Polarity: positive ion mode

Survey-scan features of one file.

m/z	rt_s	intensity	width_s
483.389	997	9.2e1	3
685.532	997	6.6e1	4
675.518	997	6.5e1	20
338.343	997	4.6e1	5
513.523	997	1.2e2	16
673.640	997	1.1e2	17
357.270	997	1.0e2	10
368.319	997	8.3e1	7
703.546	997	7.6e1	9
442.358	997	7.0e1	9
349.283	997	6.0e1	4
736.668	997	5.4e1	3
686.658	998	1.4e2	12
678.689	998	1.4e2	7
486.403	998	1.4e2	28
427.392	998	9.6e1	5
420.370	998	9.0e1	6
407.348	998	8.5e1	3
557.592	998	5.0e1	6
645.609	999	1.6e2	22
651.658	999	1.3e2	26
665.679	999	9.8e1	8
432.360	999	7.2e1	8
661.489	999	6.9e1	3
707.500	999	6.8e1	7
738.662	999	6.1e1	5
486.512	999	5.3e1	4
761.585	999	4.8e1	3
690.686	999	1.4e2	28
397.344	999	1.2e2	11
617.464	999	8.6e1	8
406.350	999	7.4e1	31
727.646	999	7.0e1	5
749.543	999	6.3e1	6
644.476	999	5.8e1	6
485.500	999	5.6e1	4
471.481	999	5.2e1	4
637.638	1000	1.9e2	12
261.153	1000	1.5e2	4
471.374	1000	1.3e2	4
429.247	1000	1.2e2	4
499.508	1000	1.0e2	23
442.443	1000	7.9e1	4
659.511	1000	7.6e1	13
383.336	1000	6.3e1	5
217.112	1000	4.3e1	7
613.532	1000	1.7e2	6
453.420	1000	1.6e2	17
415.304	1000	1.5e2	7
378.317	1000	5.9e1	9
730.727	1000	5.6e1	6
113.136	1000	5.2e1	3
394.330	1001	1.7e2	3
499.401	1001	1.3e2	15
525.424	1001	1.0e2	9
412.387	1001	1.0e2	4
403.305	1001	1.0e2	5
389.291	1001	9.4e1	13
783.579	1001	8.8e1	4
717.711	1001	5.8e1	10
343.312	1001	5.3e1	4
488.414	1001	1.7e2	8
460.384	1001	1.2e2	12
370.340	1001	6.4e1	14
693.710	1001	5.3e1	4
465.419	1002	1.9e2	3
422.371	1002	1.4e2	11
259.193	1002	6.1e1	3
414.399	1002	5.8e1	4
416.322	1002	5.2e1	6
413.392	1002	5.1e1	5
457.358	1002	1.1e2	12
412.392	1002	9.1e1	13
689.678	1002	8.1e1	13
705.538	1002	7.3e1	5
429.329	1002	7.1e1	8
402.301	1002	6.8e1	15
587.523	1003	1.5e2	3
513.417	1003	1.5e2	19
692.689	1003	1.3e2	13
696.627	1003	1.3e2	11
433.358	1003	1.1e2	2
407.341	1003	1.1e2	10
716.561	1003	8.9e1	7
514.537	1003	8.7e1	6
714.681	1003	8.6e1	4
790.601	1003	6.7e1	11
667.695	1003	6.3e1	13
403.309	1003	1.1e2	12
710.652	1003	9.3e1	4
413.388	1003	6.7e1	5
717.550	1003	6.0e1	3
681.712	1003	5.3e1	6
559.499	1004	1.5e2	8
703.689	1004	7.4e1	8
418.347	1004	6.3e1	5
471.467	1004	6.1e1	3
353.293	1004	5.6e1	6
459.366	1004	1.8e2	41
623.631	1004	1.7e2	4
